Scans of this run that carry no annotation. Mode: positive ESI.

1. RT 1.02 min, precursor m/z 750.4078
strong (>30%): 709.381 710.384 711.380
medium (5-30%): 712.384
weak (<5%): 653.315 693.351 694.352 695.350 713.382 750.406

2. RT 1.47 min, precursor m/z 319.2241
strong (>30%): 162.974 180.984 240.986
medium (5-30%): 86.890 101.001 118.989 127.077 127.156 136.973 137.094 163.980 164.975 182.977 188.128 190.964 204.961 213.959 232.116 233.087 242.978 243.129 258.994 261.050 263.254 310.870 317.144 317.207 319.224

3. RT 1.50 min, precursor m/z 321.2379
strong (>30%): 162.973
medium (5-30%): 54.021 124.995 135.950 150.135 160.131 163.974 164.967 180.986 192.088 235.906 240.989 241.017 242.977 244.973 245.163 247.174 263.134 264.068 277.182 283.197 319.118 319.219

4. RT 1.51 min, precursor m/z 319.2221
strong (>30%): 162.973 240.988
medium (5-30%): 103.969 145.098 164.916 164.968 165.966 179.961 180.983 182.991 184.970 198.994 208.972 214.961 226.067 238.979 239.139 241.021 241.992 255.090 258.997 259.999 261.079 261.864 317.070 317.169 317.233
weak (<5%): 242.982

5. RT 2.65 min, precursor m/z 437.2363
strong (>30%): 437.235
weak (<5%): 97.988 130.001 135.049 153.090 167.109 191.080 215.134 222.998 237.131 239.087 242.931 250.083 267.108 275.903 280.094 281.107 297.161 299.009 317.095 337.095 359.124 363.175 374.253 387.114 403.150 435.219 435.290

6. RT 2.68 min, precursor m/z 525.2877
strong (>30%): 525.288
weak (<5%): 157.051 166.107 175.082 193.083 195.034 196.960 249.058 259.047 260.757 275.103 277.134 297.161 321.159 332.823 333.193 351.079 355.051 361.171 383.181 399.070 416.902 424.154 447.091 463.204 473.147 521.107 523.174

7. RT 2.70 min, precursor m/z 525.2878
strong (>30%): 525.288
medium (5-30%): 132.100 157.088 174.033 181.986 189.061 209.113 217.021 249.156 267.158 283.150 289.150 290.885 294.138 300.967 304.086 321.123 332.043 343.060 352.206 355.997 357.173 393.077 401.990 489.195 505.095 511.129 523.253

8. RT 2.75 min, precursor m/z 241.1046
strong (>30%): 162.975 241.103
medium (5-30%): 103.050 109.100 126.952 127.073 133.101 148.988 159.081 163.066 163.980 164.926 165.059 165.091 177.093 178.116 183.048 190.033 191.080 191.141 203.081 214.054 217.047 223.130 224.138 231.080 239.126 239.177

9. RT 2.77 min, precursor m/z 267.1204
strong (>30%): 265.141 267.120
medium (5-30%): 107.085 135.056 137.134 142.080 155.022 161.097 165.123 171.102 177.089 177.145 182.037 187.116 193.088 205.057 206.074 206.131 209.082 214.038 223.076 231.080 233.150 248.094 249.115 249.150 249.204 265.109

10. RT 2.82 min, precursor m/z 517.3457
strong (>30%): 517.345
medium (5-30%): 160.113 173.076 196.028 262.077 275.206 312.114 343.052 400.216 433.112 438.205 441.197 473.316 515.316
weak (<5%): 107.079 174.127 187.079 212.076 212.973 258.045 319.083 325.173 327.096 336.135 363.049 412.064 439.130 515.204

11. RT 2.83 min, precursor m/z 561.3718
strong (>30%): 561.370
medium (5-30%): 105.068 150.076 193.146 225.124 234.058 234.121 235.124 242.112 249.068 264.107 267.121 289.068 350.043 359.146 367.227 373.080 378.071 382.157 391.114 443.143 444.922 448.211 455.317 523.226 559.210 559.247 559.308

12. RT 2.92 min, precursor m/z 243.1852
strong (>30%): 243.185
medium (5-30%): 105.069 162.973 241.105
weak (<5%): 72.052 114.063 115.077 121.061 127.039 143.959 150.965 154.092 160.071 164.978 168.821 173.106 183.135 183.174 189.166 190.072 201.127 204.084 205.122 216.139 224.138 238.073 240.144 241.148

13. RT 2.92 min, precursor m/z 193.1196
strong (>30%): 193.118
medium (5-30%): 70.922 109.102 119.085 121.105 122.974 123.964 133.105 135.079 135.114 137.029 145.062 148.105 149.964 152.112 152.950 154.050 159.118 164.978 167.070 172.976 176.005 177.093 180.089 180.993 185.018 191.149

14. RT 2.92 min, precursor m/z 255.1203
strong (>30%): 253.169 255.120
medium (5-30%): 96.098 105.068 107.048 117.074 124.995 130.035 134.957 138.838 143.084 145.098 172.066 175.111 179.100 179.963 191.069 196.954 214.075 217.126 221.109 223.132 234.082 235.100 235.213 236.142 238.152 253.135

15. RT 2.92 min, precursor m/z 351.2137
strong (>30%): 349.195 351.212
medium (5-30%): 121.064 122.066 123.046 134.092 143.084 144.086 147.118 149.064 175.074 205.146 229.118 229.178 235.167 241.187 244.061 249.071 265.179 272.081 274.170 276.141 281.147 291.149 294.979 331.155 331.202 349.123

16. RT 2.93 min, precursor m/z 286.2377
strong (>30%): 286.236
medium (5-30%): 73.092 97.029 105.066 131.082 133.100 144.050 156.070 185.138 198.065 200.192 207.097 208.098 211.037 216.095 226.990 240.192 241.079 241.203 247.168 248.138 249.148 249.190 267.234 268.110 271.208 284.219 284.299

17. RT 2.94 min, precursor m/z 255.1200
strong (>30%): 255.120
medium (5-30%): 105.070 161.097 253.142 253.165
weak (<5%): 95.057 115.020 121.103 133.101 169.111 173.029 174.075 179.105 181.028 185.105 187.121 191.104 192.105 196.988 200.078 211.149 212.117 229.989 233.072 237.146 247.061 247.083 253.097

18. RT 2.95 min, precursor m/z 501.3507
strong (>30%): 501.351
medium (5-30%): 127.034 139.080 279.075 317.680 499.227 499.281
weak (<5%): 95.055 151.041 158.990 165.052 185.137 197.094 224.043 225.099 226.010 277.177 309.087 348.098 365.195 375.239 380.152 380.198 383.204 416.109 421.175 423.212 483.318

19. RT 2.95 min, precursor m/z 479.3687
strong (>30%): 198.185 479.367
medium (5-30%): 115.058 137.055 163.111 170.083 172.132 176.126 199.187 200.210 228.991 243.247 251.101 255.125 256.130 263.132 275.120 282.192 361.201 366.188 403.110 431.118 468.078 472.186 476.266 476.306 477.235 477.271

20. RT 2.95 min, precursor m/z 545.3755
strong (>30%): 545.375
medium (5-30%): 167.070 183.072 207.103 222.081 233.154 251.122 255.122 259.124 265.999 325.098 348.191 371.275 481.155 508.019 514.319 529.239 541.201 543.198 543.285 543.322
weak (<5%): 216.016 226.046 264.117 287.129 349.211 351.213 525.268

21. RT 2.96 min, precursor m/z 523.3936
strong (>30%): 198.186 523.393
medium (5-30%): 123.119 132.100 133.099 176.123 177.140 183.116 217.059 220.151 232.125 255.125 270.996 285.109 291.149 293.077 319.161 326.214 327.222 342.215 377.220 386.159 411.224 461.188 479.061 511.353 521.258 521.831

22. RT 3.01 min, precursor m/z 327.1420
strong (>30%): 327.141
medium (5-30%): 105.076 109.106 119.083 123.044 125.093 127.041 159.080 166.061 171.986 174.135 178.105 193.119 212.166 214.078 228.112 233.160 247.130 249.107 249.143 253.126 263.205 273.183 289.180 295.276 307.190 309.210 325.204

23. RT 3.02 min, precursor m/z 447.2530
strong (>30%): 447.256
medium (5-30%): 165.046 175.035 183.077 194.979 197.099 202.059 203.101 212.964 219.028 233.820 243.101 249.086 249.136 257.119 271.054 271.172 290.142 314.114 321.162 325.123 363.106 367.207 371.179 382.285 419.686 445.217 445.274

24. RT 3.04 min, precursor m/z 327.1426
strong (>30%): 327.141
medium (5-30%): 109.115 130.051 145.104 163.114 193.121 213.072 217.097 223.095 233.153 247.096 248.132 249.148 273.182 289.175 291.195 309.094 309.209 325.225
weak (<5%): 99.052 127.001 153.093 162.061 165.126 199.143 235.172 265.185 293.173

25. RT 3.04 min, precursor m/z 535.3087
strong (>30%): 535.308
medium (5-30%): 533.316
weak (<5%): 133.099 143.107 151.070 165.054 204.969 210.081 217.111 225.054 233.114 237.102 240.144 241.144 249.074 249.146 252.142 329.136 329.179 351.280 365.157 367.175 373.676 393.211 401.152 510.157 527.130 533.253

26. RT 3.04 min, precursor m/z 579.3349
strong (>30%): 579.334
medium (5-30%): 211.064
weak (<5%): 150.098 163.071 173.136 179.078 179.105 188.809 211.011 215.055 231.056 244.167 268.097 287.082 337.124 364.856 375.166 387.188 393.217 400.191 403.227 435.206 463.186 499.118 563.167 576.374 577.227 577.288

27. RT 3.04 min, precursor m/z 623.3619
strong (>30%): 623.360
medium (5-30%): 122.991 134.070 169.080 275.047 279.198 299.109 311.147 327.138 396.125 507.272 620.274 621.300 621.413
weak (<5%): 163.035 303.094 346.166 366.203 367.174 387.168 408.234 418.891 431.444 436.157 521.179 528.333 544.206 621.206

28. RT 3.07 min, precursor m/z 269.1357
strong (>30%): 267.243 269.135
medium (5-30%): 95.061 103.052 105.069 107.085 112.073 123.011 135.076 144.045 147.080 151.119 167.132 168.139 175.043 190.096 197.169 205.080 206.894 211.986 213.159 215.177 219.075 223.096 233.187 235.134 249.147 251.200

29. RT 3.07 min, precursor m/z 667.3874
strong (>30%): 667.385
medium (5-30%): 143.104 665.486
weak (<5%): 215.174 222.063 243.166 251.208 269.099 273.192 292.145 307.194 323.130 325.101 331.189 333.194 336.156 393.085 409.039 409.168 439.133 458.095 467.277 551.309 625.693 630.407 647.339 663.456 665.147

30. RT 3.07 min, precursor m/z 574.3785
strong (>30%): 143.106 557.344
medium (5-30%): 144.111 174.135 181.084 202.138 212.175 221.155 249.052 253.149 263.131 268.166 273.141 275.194 309.195 323.055 350.114 351.112 395.258 407.125 493.169 494.310 511.358 528.155 555.256 555.305 558.357 572.250

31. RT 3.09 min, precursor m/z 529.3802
strong (>30%): 529.380
weak (<5%): 117.067 123.077 159.123 174.091 179.121 221.106 260.173 261.090 261.110 263.125 269.102 273.087 288.135 303.133 317.177 333.102 334.186 352.161 400.116 417.715 447.225 453.319 482.702 509.375 513.322 523.386 526.200

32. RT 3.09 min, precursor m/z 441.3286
strong (>30%): 441.328
medium (5-30%): 181.039 212.165 316.111 317.180 327.669 395.128 397.751 399.086 403.240 424.126 438.168
weak (<5%): 138.075 151.111 163.007 193.083 196.106 199.142 202.099 214.035 220.130 242.060 247.131 308.115 360.101 365.853 380.323 430.201

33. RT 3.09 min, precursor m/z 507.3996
strong (>30%): 226.216 507.400
medium (5-30%): 132.103 149.096 176.128 203.136 227.216 263.127 282.187 283.189 335.220 505.331
weak (<5%): 116.077 177.132 195.118 269.136 270.243 284.199 293.068 310.099 406.989 443.081 451.229 456.159 473.255 502.664 505.195 505.271

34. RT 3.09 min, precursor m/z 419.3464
strong (>30%): 226.217 419.346
medium (5-30%): 99.043 106.072 109.034 148.112 149.025 171.133 187.112 192.105 194.140 195.140 227.218 231.108 235.054 246.996 258.090 265.184 271.245 274.219 323.181 323.234 358.285 359.301 398.323 416.291 417.224 417.254

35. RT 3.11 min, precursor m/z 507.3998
strong (>30%): 226.216 507.400
medium (5-30%): 176.130 227.219 282.189 505.335
weak (<5%): 132.102 146.096 164.076 172.122 201.090 223.144 261.182 264.189 270.135 284.233 288.108 303.101 309.241 326.147 328.123 335.220 361.016 372.915 395.203 465.206 475.931 505.215

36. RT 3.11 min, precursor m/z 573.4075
strong (>30%): 573.407
weak (<5%): 126.054 133.101 151.122 156.085 163.071 166.125 199.150 203.110 214.128 246.124 283.157 290.125 309.087 314.181 334.189 337.190 352.247 367.149 378.671 380.241 403.212 415.169 459.242 554.361 555.411 563.796 571.240

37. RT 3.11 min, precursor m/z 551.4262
strong (>30%): 176.127 226.216 551.426
medium (5-30%): 132.101 194.104 202.147 220.153 221.152 227.219 326.218 327.221 352.230
weak (<5%): 109.115 147.080 158.115 191.149 204.104 256.153 324.108 328.235 329.212 359.856 395.088 402.324 438.668 475.961 505.173 549.298

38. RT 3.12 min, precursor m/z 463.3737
strong (>30%): 226.216 463.372
medium (5-30%): 132.101 227.219 238.163 239.169 270.242
weak (<5%): 114.125 123.049 147.054 164.109 166.048 176.123 183.083 187.039 211.118 217.094 217.126 264.182 291.167 295.147 381.191 385.229 389.130 415.663 428.222 438.172 446.338

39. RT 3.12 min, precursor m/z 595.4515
strong (>30%): 226.215 595.453
medium (5-30%): 176.126 177.126 220.151 227.222 264.177 265.180 269.139 306.050 314.274 351.216 370.245 371.243 407.166 581.234
weak (<5%): 132.098 146.073 205.086 254.062 298.156 327.183 347.180 377.986 514.152 520.431 557.312 559.204

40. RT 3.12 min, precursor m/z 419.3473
strong (>30%): 226.215 419.347
medium (5-30%): 194.138 195.141 227.219 228.224 270.242 358.294 417.184 417.230 417.313
weak (<5%): 114.021 133.069 137.041 176.063 199.187 212.108 220.151 223.177 261.148 280.121 287.176 291.235 340.157 343.000 370.677 376.293 417.120

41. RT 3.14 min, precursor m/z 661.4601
strong (>30%): 661.460
medium (5-30%): 263.125
weak (<5%): 125.104 165.087 169.119 218.095 220.955 237.106 239.109 262.090 301.075 349.221 373.218 409.208 419.197 421.200 427.238 481.779 545.288 578.493 579.326 584.126 590.609 640.300 641.192 658.747 659.325 659.861

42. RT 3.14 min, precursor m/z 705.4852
strong (>30%): 705.486
medium (5-30%): 199.147 377.259
weak (<5%): 95.051 147.117 178.044 203.155 204.118 217.082 229.085 239.118 262.870 269.102 285.089 351.206 353.274 363.178 365.176 395.231 425.188 429.661 463.195 467.342 471.214 480.295 539.078 660.168 687.627

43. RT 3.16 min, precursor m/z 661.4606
strong (>30%): 661.461
weak (<5%): 95.086 142.940 181.119 184.078 191.135 201.107 211.138 216.148 217.015 217.088 250.193 261.121 283.063 284.078 299.130 301.230 319.058 349.210 352.226 392.135 455.827 508.141 520.240 557.293 614.922 659.185 659.395

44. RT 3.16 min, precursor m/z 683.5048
strong (>30%): 226.216 458.296 459.295 683.502
medium (5-30%): 109.063 176.132 220.156 227.217 228.230 241.107 264.179 270.244 308.203 309.220 314.273 327.114 341.171 352.237 355.204 358.292 381.160 402.327 446.342 456.274 460.291 491.381 617.429 679.429

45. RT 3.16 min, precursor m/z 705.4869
strong (>30%): 705.485
weak (<5%): 129.075 161.074 205.118 215.031 225.102 259.148 265.150 285.086 305.142 309.206 335.220 346.174 366.176 385.014 387.122 395.135 409.716 413.209 433.195 435.219 473.277 511.223 533.322 609.309 673.314 692.312 703.318

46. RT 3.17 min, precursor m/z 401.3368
strong (>30%): 401.337
medium (5-30%): 97.066 139.124 153.044 167.103 174.164 179.108 183.150 187.150 199.156 205.078 213.104 214.168 215.081 227.074 231.056 263.135 273.154 279.175 285.260 287.173 302.225 310.269 329.711 375.170 387.204 399.218 399.327

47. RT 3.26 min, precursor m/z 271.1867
strong (>30%): 95.049 122.859 133.067 140.106 145.102 148.047 154.027 155.101 161.095 163.110 177.095 189.093 191.135 192.110 193.122 193.152 194.127 195.073 213.223 219.090 223.132 231.131 234.161 244.189 251.199 269.105 269.135 271.187

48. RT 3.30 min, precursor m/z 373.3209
strong (>30%): 373.321
medium (5-30%): 73.889 113.058 123.088 139.111 147.080 147.117 150.098 174.117 176.142 183.118 193.118 200.086 201.118 201.141 213.124 218.178 251.180 253.063 253.158 257.138 261.098 291.244 295.198 303.235 329.162 357.210 371.183

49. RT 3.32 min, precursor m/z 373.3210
strong (>30%): 373.320
medium (5-30%): 201.144 291.242 292.239 303.234 353.227 371.183
weak (<5%): 95.084 107.087 120.088 128.071 131.034 131.082 135.090 172.112 203.056 218.174 229.175 253.161 279.179 291.163 291.188 308.227 319.065 327.190 336.157 349.156 350.837

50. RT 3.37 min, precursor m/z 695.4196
strong (>30%): 695.416
weak (<5%): 95.084 125.059 177.164 217.003 255.116 259.131 262.077 291.065 327.179 331.194 333.197 368.225 373.195 385.264 397.291 483.170 492.595 497.319 520.217 531.326 536.743 541.114 567.251 616.369 691.469 693.387 693.556

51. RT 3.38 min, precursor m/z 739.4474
strong (>30%): 739.441
medium (5-30%): 737.414
weak (<5%): 109.100 141.037 171.102 179.108 215.099 249.141 265.140 293.123 298.098 305.135 337.201 354.886 373.191 373.238 375.163 375.213 379.217 393.222 415.164 418.232 424.716 451.009 534.228 547.345 590.798 735.498

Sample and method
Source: Cyanobacteria
Instrument: maXis
Preparation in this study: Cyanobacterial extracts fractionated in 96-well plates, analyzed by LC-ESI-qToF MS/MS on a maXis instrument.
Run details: method: LC-ESI-qToF MS/MS, maXis
Title: Cyanobacteria
